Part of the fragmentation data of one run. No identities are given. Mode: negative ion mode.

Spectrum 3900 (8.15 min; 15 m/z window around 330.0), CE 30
325.2|100%
183.0|63%
327.3|49%
69.0|36%
167.0|24%
326.2|23%
328.3|13%
184.0|9%
57.0|7%
87.0|7%

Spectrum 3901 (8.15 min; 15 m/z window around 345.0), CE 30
339.2|100%
183.0|73%
339.3|30%
147.0|24%
340.2|22%
87.0|19%
131.0|18%
175.0|17%
343.3|16%
57.0|14%

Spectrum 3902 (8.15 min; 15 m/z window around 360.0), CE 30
147.0|100%
175.0|60%
131.0|33%
133.0|28%
209.0|21%
339.0|20%
220.9|20%
234.9|19%
159.0|18%
119.0|17%

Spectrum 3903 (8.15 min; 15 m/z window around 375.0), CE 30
147.0|100%
175.0|86%
304.9|19%
236.9|12%
264.9|12%
87.0|10%
119.0|8%
57.0|8%
210.1|8%
131.0|7%

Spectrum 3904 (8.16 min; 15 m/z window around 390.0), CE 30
147.0|100%
264.9|83%
175.0|70%
131.0|67%
236.9|51%
87.0|48%
103.0|47%
341.3|35%
133.0|35%
119.0|33%

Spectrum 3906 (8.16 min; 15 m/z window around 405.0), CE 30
147.0|100%
175.0|94%
131.0|48%
275.0|24%
133.0|24%
159.0|23%
161.0|19%
103.0|17%
276.9|15%
248.9|14%

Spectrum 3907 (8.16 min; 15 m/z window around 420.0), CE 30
147.0|100%
175.0|96%
131.0|17%
276.9|17%
161.0|15%
133.0|13%
304.9|11%
159.0|11%
83.0|9%
119.0|9%

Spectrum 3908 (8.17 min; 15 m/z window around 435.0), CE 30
147.0|100%
175.0|99%
304.9|20%
119.0|9%
264.9|5%
57.0|4%
97.1|4%
83.0|3%
248.9|3%
434.9|3%

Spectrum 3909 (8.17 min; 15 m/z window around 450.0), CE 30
147.0|100%
175.0|69%
264.9|43%
236.9|38%
57.0|38%
87.0|33%
74.0|31%
234.9|29%
339.0|27%
131.0|25%

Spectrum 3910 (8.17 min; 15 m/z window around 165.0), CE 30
69.0|100%
131.0|48%
103.0|38%
133.0|19%
105.0|10%
119.0|9%
132.0|7%
104.0|6%
87.0|5%
147.0|4%

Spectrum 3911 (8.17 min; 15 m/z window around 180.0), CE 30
147.0|100%
119.0|56%
175.0|5%
148.0|3%
151.0|3%

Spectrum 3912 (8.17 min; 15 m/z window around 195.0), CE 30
169.0|100%
62.0|42%
161.0|36%
154.9|31%
183.0|30%
155.1|19%
153.0|17%
123.0|14%
109.0|13%
57.0|13%

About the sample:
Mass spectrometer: Thermo Q Exactive Orbitrap
Run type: standard
Method: negative ion mode, C18 reversed phase
Material: small molecule standard mixes
This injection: pulldowngroup: standards; sample source: standards (STD); chromatography: Reversed phase; Thermo Hypersil GOLD aQ C18 (100 x 2.1mm,1.9um)
Data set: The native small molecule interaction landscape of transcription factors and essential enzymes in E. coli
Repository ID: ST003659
